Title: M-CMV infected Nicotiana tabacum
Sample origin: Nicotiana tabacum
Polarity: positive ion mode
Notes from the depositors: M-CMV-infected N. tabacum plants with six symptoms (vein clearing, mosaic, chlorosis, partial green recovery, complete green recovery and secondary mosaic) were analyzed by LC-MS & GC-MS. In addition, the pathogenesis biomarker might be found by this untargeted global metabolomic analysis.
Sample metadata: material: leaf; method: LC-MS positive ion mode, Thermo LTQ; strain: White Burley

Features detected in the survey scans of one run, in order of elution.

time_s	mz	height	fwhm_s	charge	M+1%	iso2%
308	746.1	1.1e4	3	-	-	-
308	425.3	1.1e4	3	-	-	-
308	577.9	9.0e3	5	-	-	-
308	239.2	4.4e4	2	-	-	-
308	794.2	3.9e4	2	-	-	-
308	335.4	3.8e4	2	1	27	-
308	217.2	3.7e4	4	-	-	-
308	757.2	3.6e4	2	1	69	-
308	234.1	3.5e4	5	-	-	-
308	231.2	2.3e4	2	-	-	-
308	489.4	1.5e4	2	-	-	-
308	668.4	1.4e4	2	-	-	-
308	285.3	1.4e4	2	-	-	-
308	414.4	1.4e4	2	-	-	-
308	665.4	1.1e4	2	-	-	-
308	605.5	1.1e4	4	-	-	-
308	402.5	9.9e3	5	-	-	-
308	419.4	9.8e3	2	-	-	-
308	751.0	8.7e3	4	-	-	-
309	673.5	3.4e4	2	1	44	-
309	607.7	3.2e4	2	-	-	-
309	293.4	2.6e4	3	-	-	-
309	352.3	1.2e4	5	-	-	-
309	617.5	3.7e4	3	1	34	-
309	691.6	2.0e4	3	-	-	-
309	256.5	1.7e4	2	-	-	-
309	417.3	9.9e3	3	-	-	-
309	865.4	9.0e3	8	-	-	-
310	257.2	4.6e4	2	-	-	-
310	612.3	4.2e4	2	1	33	-
310	713.1	3.4e4	3	1	44	-
310	553.6	2.1e4	3	-	-	-
310	648.5	1.8e4	3	-	-	-
310	661.5	1.4e4	2	-	-	-
310	552.8	1.2e4	2	-	-	-
310	443.5	1.1e4	6	-	-	-
310	611.4	1.1e4	3	-	-	-
310	686.4	9.0e3	6	-	-	-
310	780.6	8.7e3	2	-	-	-
310	340.3	2.3e4	3	-	-	-
